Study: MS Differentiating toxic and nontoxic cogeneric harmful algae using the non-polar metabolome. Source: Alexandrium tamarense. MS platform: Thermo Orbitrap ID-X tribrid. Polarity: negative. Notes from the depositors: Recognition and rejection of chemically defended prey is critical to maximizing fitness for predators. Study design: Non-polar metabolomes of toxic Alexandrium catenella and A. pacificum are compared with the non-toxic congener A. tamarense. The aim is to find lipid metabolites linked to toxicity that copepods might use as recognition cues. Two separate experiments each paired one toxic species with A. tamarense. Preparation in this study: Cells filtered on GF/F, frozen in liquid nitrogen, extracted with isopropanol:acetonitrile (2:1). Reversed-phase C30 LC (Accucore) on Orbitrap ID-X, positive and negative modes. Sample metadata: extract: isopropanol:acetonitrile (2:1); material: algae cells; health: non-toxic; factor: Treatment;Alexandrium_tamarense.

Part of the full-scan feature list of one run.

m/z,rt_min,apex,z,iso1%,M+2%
282.135,0.98,9.7e4,-,-,-
415.176,0.98,9.4e4,-,-,-
468.971,0.98,8.1e4,-,-,-
374.154,0.98,7.9e4,-,-,-
156.981,0.98,7.5e4,-,-,-
694.462,0.99,2.8e5,1,25,-
573.291,0.99,1.8e5,-,-,-
729.435,0.99,1.1e5,-,-,-
173.436,0.99,1.0e5,-,-,-
589.334,0.99,7.2e4,-,-,-
305.176,1.00,1.1e5,-,-,-
1081.718,1.00,1.1e5,1,77,-
719.406,1.00,8.6e4,-,-,-
226.995,1.00,8.4e4,-,-,-
683.429,1.01,3.8e5,1,39,36
632.365,1.01,2.2e5,1,43,-
1127.724,1.01,2.1e5,1,76,34
418.974,1.02,1.7e5,-,-,-
309.171,1.02,1.4e5,-,-,-
1093.763,1.02,1.1e5,-,-,-
701.174,1.02,9.6e4,-,-,-
629.152,1.02,8.5e4,-,-,-
1101.708,1.02,8.2e4,1,80,-
807.436,1.02,7.6e4,1,62,-
462.964,1.03,3.8e5,1,13,-
437.143,1.03,3.0e5,1,21,-
182.987,1.03,2.2e5,-,-,-
173.926,1.03,1.4e5,-,-,-
566.188,1.03,1.2e5,-,-,-
193.087,1.03,9.0e4,-,-,-
375.145,1.03,7.8e4,-,-,-
659.322,1.03,7.3e4,-,-,-
1009.705,1.04,1.0e5,1,57,-
255.823,1.04,3.9e5,-,-,-
205.840,1.04,3.4e5,-,-,-
207.837,1.04,3.2e5,-,-,-
259.817,1.04,1.6e5,-,-,-
221.843,1.04,1.0e5,-,-,-
375.217,1.04,8.5e4,-,-,-
180.066,1.05,1.2e5,-,-,-
638.354,1.05,9.7e4,-,-,-
1103.679,1.05,8.7e4,-,-,-
622.359,1.06,1.8e5,-,-,-
1069.700,1.06,1.4e5,-,-,-
395.203,1.06,8.1e4,-,-,-
534.229,1.07,3.1e5,1,25,-
1116.709,1.07,1.8e5,1,32,-
297.125,1.07,1.7e5,-,-,-
173.435,1.07,8.4e4,-,-,-
488.238,1.07,8.3e4,-,-,-
420.251,1.08,1.6e5,-,-,-
373.202,1.08,1.1e5,-,-,-
251.133,1.08,7.4e4,-,-,-
174.956,1.09,2.9e5,-,-,-
244.986,1.09,8.9e4,-,-,-
988.526,1.09,7.1e4,-,-,-
407.169,1.10,2.1e5,-,-,-
341.152,1.10,7.9e4,-,-,-
493.318,1.11,7.5e4,-,-,-
351.181,1.12,2.0e5,-,-,-
236.106,1.12,1.1e5,-,-,-
239.129,1.12,9.9e4,-,-,-
468.971,1.12,9.9e4,-,-,-
223.134,1.12,7.0e4,-,-,-
512.961,1.13,3.0e5,1,12,-
807.490,1.13,8.4e4,-,-,-
421.155,1.13,7.7e4,-,-,-
309.207,1.14,2.2e5,-,-,-
657.280,1.14,8.4e4,-,-,-
1127.724,1.15,2.5e5,1,76,27
781.287,1.15,1.0e5,1,51,-
194.989,1.15,9.2e4,-,-,-
267.114,1.15,7.7e4,-,-,-
283.138,1.16,8.7e4,-,-,-
269.130,1.17,3.8e5,1,20,-
707.305,1.17,2.4e5,1,39,30
309.153,1.17,1.1e5,-,-,-
720.343,1.17,8.6e4,-,-,-
499.172,1.18,1.7e5,-,-,-
441.192,1.18,1.1e5,-,-,-
242.083,1.19,2.4e5,-,-,-
478.833,1.19,1.9e5,1,23,-
249.150,1.20,1.2e5,-,-,-
1081.718,1.20,1.1e5,-,-,-
480.831,1.21,2.2e5,-,-,-
263.166,1.21,1.5e5,-,-,-
194.082,1.21,9.5e4,-,-,-
476.835,1.21,7.8e4,-,-,-
831.312,1.21,7.6e4,1,42,-
482.829,1.21,7.3e4,-,-,-
459.203,1.21,7.1e4,-,-,-
785.321,1.22,1.7e5,1,43,-
421.223,1.22,7.8e4,-,-,-
313.239,1.23,1.2e5,1,30,-
345.183,1.23,1.0e5,-,-,-
311.223,1.23,9.7e4,-,-,-
339.217,1.23,8.6e4,-,-,-
723.375,1.24,3.2e5,1,36,-
937.484,1.24,2.0e5,1,56,-
477.175,1.24,1.1e5,-,-,-
325.202,1.24,8.8e4,-,-,-
399.158,1.24,8.7e4,-,-,-
623.362,1.24,7.5e4,-,-,-
837.352,1.24,7.5e4,1,56,-
699.158,1.25,3.4e5,1,47,-
629.336,1.25,1.7e5,-,-,-
671.328,1.25,1.5e5,1,41,-
1391.685,1.25,1.3e5,1,84,-
303.160,1.25,9.4e4,-,-,-
927.494,1.25,8.2e4,1,60,-
552.319,1.26,1.6e5,1,33,-
736.340,1.26,1.1e5,-,-,-
611.338,1.26,7.1e4,-,-,-
357.207,1.26,7.1e4,-,-,-
363.181,1.26,7.1e4,-,-,-
711.318,1.27,1.7e5,1,52,22
941.506,1.28,1.3e5,-,-,-
855.312,1.28,8.4e4,1,52,-
943.525,1.29,1.1e5,1,61,-
576.035,1.29,9.2e4,-,-,-
574.038,1.29,8.2e4,-,-,-
208.098,1.29,3.6e5,-,-,-
266.148,1.29,1.6e5,-,-,-
787.325,1.29,1.3e5,-,-,-
1395.708,1.29,9.2e4,-,-,-
585.346,1.29,8.4e4,-,-,-
671.200,1.29,7.2e4,-,-,-
972.508,1.30,1.5e5,-,-,-
518.968,1.30,1.4e5,-,-,-
359.222,1.30,1.3e5,-,-,-
675.334,1.30,8.4e4,-,-,-
733.146,1.31,8.0e4,1,53,-
710.324,1.32,2.7e5,-,-,-
1393.701,1.32,2.7e5,1,82,-
849.308,1.32,1.3e5,1,41,-
1119.627,1.32,1.3e5,1,69,-
1333.858,1.32,8.3e4,1,60,-
833.328,1.33,2.5e5,1,55,17
971.505,1.33,2.2e5,-,-,-
1347.695,1.33,1.2e5,1,59,-
1115.705,1.34,2.0e5,-,-,-
554.333,1.34,1.9e5,-,-,-
1068.706,1.34,1.7e5,-,-,-
450.240,1.34,1.6e5,1,36,-
723.360,1.34,7.7e4,-,-,-
353.233,1.34,7.4e4,-,-,-
173.436,1.35,1.3e5,-,-,-
895.416,1.35,7.7e4,-,-,-
767.401,1.35,7.6e4,-,-,-
523.002,1.35,6.9e4,-,-,-
807.436,1.36,3.5e5,1,44,-
239.068,1.36,2.3e5,-,-,-
367.191,1.36,1.9e5,1,23,-
1229.633,1.36,1.8e5,1,64,-
173.435,1.36,1.0e5,-,-,-
492.319,1.36,9.6e4,-,-,-
365.197,1.36,7.1e4,-,-,-
652.297,1.37,1.1e5,-,-,-
610.286,1.37,8.8e4,-,-,-
299.160,1.37,7.2e4,-,-,-
373.202,1.38,1.7e5,-,-,-
889.447,1.38,9.9e4,1,62,-
401.005,1.38,7.5e4,-,-,-
462.838,1.38,7.4e4,-,-,-
1013.454,1.39,9.1e4,1,79,-
543.283,1.40,1.3e5,-,-,-
817.386,1.40,1.1e5,-,-,-
627.211,1.40,8.6e4,-,-,-
1019.559,1.40,7.8e4,1,64,-
536.345,1.41,2.3e5,1,31,-
493.227,1.41,1.4e5,1,39,-
625.274,1.41,1.1e5,-,-,-
1081.718,1.41,1.0e5,-,-,-
667.264,1.41,8.6e4,-,-,-
413.182,1.41,8.2e4,-,-,-
242.987,1.41,7.0e4,-,-,-
1127.724,1.41,3.2e5,1,80,24
463.271,1.41,7.6e4,-,-,-
691.256,1.41,7.0e4,-,-,-
835.467,1.42,9.5e4,-,-,-
670.117,1.42,9.4e4,-,-,-
313.174,1.42,8.6e4,-,-,-
475.167,1.42,8.4e4,-,-,-
645.343,1.43,2.5e5,1,40,-
323.168,1.43,1.5e5,-,-,-
1016.617,1.43,1.3e5,1,49,-
829.387,1.43,1.2e5,1,40,-
623.256,1.43,1.2e5,1,34,-
672.114,1.43,1.0e5,-,-,-
439.190,1.43,9.5e4,-,-,-
1082.721,1.43,9.5e4,-,-,-
253.093,1.43,7.1e4,-,-,-
365.269,1.44,1.3e5,-,-,-
1055.536,1.44,9.5e4,1,49,-
325.238,1.44,7.8e4,-,-,-
422.140,1.44,7.5e4,-,-,-
1067.580,1.46,1.7e5,1,53,-
275.202,1.46,1.6e5,-,-,-
857.418,1.46,1.3e5,1,37,-
275.169,1.46,1.1e5,-,-,-
589.143,1.46,9.2e4,-,-,-
672.166,1.46,7.2e4,-,-,-
415.318,1.47,3.5e5,1,24,-
291.197,1.47,2.4e5,-,-,-
558.327,1.47,1.0e5,-,-,-
200.859,1.47,8.8e4,-,-,-
553.168,1.47,8.0e4,-,-,-
635.214,1.48,1.2e5,-,-,-
477.323,1.48,1.0e5,-,-,-
683.163,1.48,9.8e4,-,-,-
671.163,1.48,8.7e4,-,-,-
638.254,1.49,1.6e5,-,-,-
790.448,1.49,1.0e5,1,61,-
568.963,1.49,9.8e4,-,-,-
1070.600,1.49,8.3e4,-,-,-
1037.497,1.49,7.5e4,-,-,-
279.164,1.50,3.9e5,-,-,-
395.259,1.50,2.2e5,1,35,-
592.264,1.50,2.1e5,1,37,-
551.195,1.50,1.1e5,-,-,-
512.296,1.50,9.1e4,-,-,-
788.453,1.50,8.8e4,-,-,-
672.353,1.51,1.5e5,-,-,-
450.204,1.51,9.2e4,-,-,-
379.156,1.51,8.7e4,-,-,-
420.229,1.52,4.2e5,1,29,29
312.168,1.52,8.0e4,-,-,-
511.292,1.53,3.0e5,-,-,-
574.286,1.53,2.9e5,-,-,-
195.811,1.53,2.7e5,-,-,-
580.349,1.53,2.6e5,1,51,-
197.808,1.53,2.5e5,-,-,-
199.805,1.53,1.4e5,-,-,-
705.584,1.53,1.4e5,-,-,-
703.587,1.53,1.2e5,-,-,-
291.161,1.53,1.1e5,-,-,-
899.476,1.53,1.0e5,-,-,-
671.349,1.53,4.2e5,-,-,-
422.255,1.53,1.3e5,-,-,-
751.406,1.53,1.2e5,1,54,-
721.365,1.53,9.7e4,-,-,-
770.509,1.53,9.1e4,-,-,-
837.483,1.53,8.7e4,-,-,-
747.281,1.54,1.4e5,-,-,-
1069.596,1.54,1.4e5,-,-,-
653.382,1.54,8.0e4,-,-,-
475.198,1.54,7.1e4,-,-,-
1053.047,1.55,3.3e5,1,63,-
865.499,1.55,2.5e5,1,52,17
633.303,1.55,1.9e5,1,29,-
405.228,1.55,9.7e4,-,-,-
575.290,1.55,9.0e4,-,-,-
543.186,1.55,7.4e4,-,-,-
1018.632,1.56,4.0e5,1,63,20
772.504,1.56,3.1e5,1,49,-
556.348,1.56,2.5e5,1,32,-
490.243,1.56,1.2e5,-,-,-
653.318,1.56,9.4e4,-,-,-
643.289,1.56,8.2e4,-,-,-
551.033,1.56,7.7e4,-,-,-
701.291,1.56,7.1e4,-,-,-
654.313,1.56,7.0e4,-,-,-
967.669,1.57,2.7e5,1,50,15
1025.479,1.57,2.1e5,1,54,-
1002.083,1.57,2.1e5,1,43,-
496.306,1.57,2.0e5,-,-,-
574.320,1.57,1.9e5,1,31,-
413.270,1.57,1.7e5,1,37,-
933.434,1.57,1.7e5,1,66,-
173.436,1.57,1.3e5,-,-,-
383.280,1.57,1.1e5,-,-,-
1217.860,1.57,1.1e5,1,72,-
748.284,1.57,8.6e4,-,-,-
353.233,1.57,8.5e4,-,-,-
1051.049,1.57,8.3e4,-,-,-
620.313,1.57,7.9e4,-,-,-
869.418,1.57,7.6e4,-,-,-
271.228,1.57,7.5e4,-,-,-
1000.086,1.57,7.3e4,-,-,-
1004.081,1.58,2.3e5,1,71,89
951.689,1.58,1.4e5,1,72,-
881.418,1.58,1.3e5,-,-,-
369.207,1.58,9.3e4,-,-,-
941.661,1.59,2.4e5,1,58,38
1065.667,1.59,2.0e5,1,50,-
344.231,1.59,1.4e5,-,-,-
560.343,1.59,8.6e4,-,-,-
814.536,1.59,8.4e4,-,-,-
891.439,1.59,7.1e4,-,-,-
463.216,1.60,9.0e4,-,-,-
473.005,1.60,8.7e4,-,-,-
547.022,1.60,7.2e4,-,-,-
655.333,1.60,7.0e4,-,-,-
882.421,1.61,7.7e4,-,-,-
273.017,1.61,7.2e4,-,-,-
477.271,1.62,1.5e5,-,-,-
341.212,1.62,1.1e5,-,-,-
221.155,1.62,9.0e4,-,-,-
368.999,1.62,7.5e4,-,-,-
351.008,1.62,7.4e4,-,-,-
326.187,1.63,4.1e5,-,-,-
1067.700,1.63,1.1e5,-,-,-
300.992,1.63,8.0e4,-,-,-
549.018,1.63,7.0e4,-,-,-
914.567,1.64,9.8e4,-,-,-
295.228,1.64,7.6e4,-,-,-
590.354,1.64,7.5e4,-,-,-
667.333,1.64,7.1e4,-,-,-
707.343,1.65,2.4e5,1,37,-
337.184,1.65,8.1e4,-,-,-
209.004,1.66,8.0e4,-,-,-
446.245,1.66,1.2e5,-,-,-
633.035,1.66,7.0e4,-,-,-
895.433,1.67,2.0e5,1,43,-
249.150,1.67,1.1e5,-,-,-
720.344,1.67,9.7e4,1,53,-
466.295,1.67,8.3e4,-,-,-
433.012,1.67,7.2e4,-,-,-
958.593,1.67,7.1e4,1,58,-
618.960,1.68,1.7e5,-,-,-
435.312,1.68,1.5e5,-,-,-
652.303,1.68,1.0e5,-,-,-
1112.219,1.68,7.9e4,1,54,-
532.350,1.68,7.1e4,-,-,-
327.190,1.69,1.3e5,-,-,-
799.376,1.69,7.1e4,-,-,-
411.254,1.70,3.5e5,1,33,-
695.365,1.70,9.4e4,-,-,-
1235.720,1.70,7.4e4,-,-,-
505.297,1.70,7.1e4,-,-,-
546.345,1.71,4.1e5,1,32,-
771.381,1.71,2.1e5,1,43,-
464.256,1.71,7.9e4,-,-,-
674.352,1.72,3.9e5,1,43,-
596.336,1.72,3.3e5,1,38,30
651.300,1.72,3.0e5,-,-,-
854.546,1.72,2.4e5,1,38,-
1144.680,1.72,1.3e5,1,63,-
736.323,1.72,1.1e5,-,-,-
601.029,1.72,8.9e4,-,-,-
422.328,1.72,7.0e4,-,-,-
323.190,1.73,2.1e5,-,-,-
1024.521,1.73,1.5e5,-,-,-
573.283,1.73,1.0e5,-,-,-
447.255,1.73,7.9e4,-,-,-
440.998,1.73,7.6e4,-,-,-
683.032,1.73,7.4e4,-,-,-
742.447,1.74,1.8e5,1,50,-
506.304,1.74,1.7e5,-,-,-
357.207,1.74,1.6e5,-,-,-
355.285,1.74,1.1e5,-,-,-
863.499,1.74,9.9e4,-,-,-
226.995,1.74,9.2e4,-,-,-
774.452,1.75,2.1e5,1,45,-
451.039,1.75,7.4e4,-,-,-
559.312,1.76,4.2e5,1,38,-
666.386,1.76,2.6e5,1,41,-
608.243,1.76,2.2e5,1,28,-
399.254,1.76,1.8e5,-,-,-
697.290,1.76,7.9e4,-,-,-
742.340,1.76,7.8e4,-,-,-
529.306,1.77,4.2e5,1,26,-
569.022,1.77,7.7e4,-,-,-
993.507,1.77,7.2e4,-,-,-
619.019,1.77,7.1e4,-,-,-
573.331,1.78,2.5e5,1,36,-
197.808,1.78,2.1e5,-,-,-
195.811,1.78,2.0e5,-,-,-
837.431,1.78,1.3e5,-,-,-
393.172,1.78,1.1e5,-,-,-
369.301,1.78,9.0e4,-,-,-
789.483,1.78,9.0e4,-,-,-
212.911,1.78,7.8e4,-,-,-
297.244,1.78,2.8e5,1,22,-
1023.517,1.78,2.3e5,-,-,-
806.329,1.78,9.7e4,-,-,-
691.349,1.79,3.5e5,1,54,-
250.145,1.79,1.8e5,-,-,-
617.357,1.79,1.5e5,1,39,-
499.269,1.79,1.4e5,1,29,-
392.247,1.79,1.4e5,-,-,-
661.383,1.79,9.0e4,-,-,-
1053.510,1.79,7.6e4,1,57,-
665.042,1.79,7.2e4,-,-,-
1021.502,1.80,2.6e5,1,59,-
520.350,1.80,2.3e5,1,31,-
577.284,1.80,2.1e5,1,27,-
170.833,1.80,1.2e5,-,-,-
168.836,1.80,9.7e4,-,-,-
200.859,1.80,9.0e4,-,-,-
481.258,1.81,2.9e5,1,28,-
719.365,1.81,1.8e5,1,37,-
805.326,1.81,1.6e5,-,-,-
623.274,1.81,1.4e5,-,-,-
731.365,1.81,1.2e5,1,47,-
1039.513,1.81,1.1e5,-,-,-
367.285,1.81,9.1e4,-,-,-
483.201,1.81,7.0e4,-,-,-
656.401,1.82,2.3e5,1,42,-
608.380,1.82,1.4e5,-,-,-
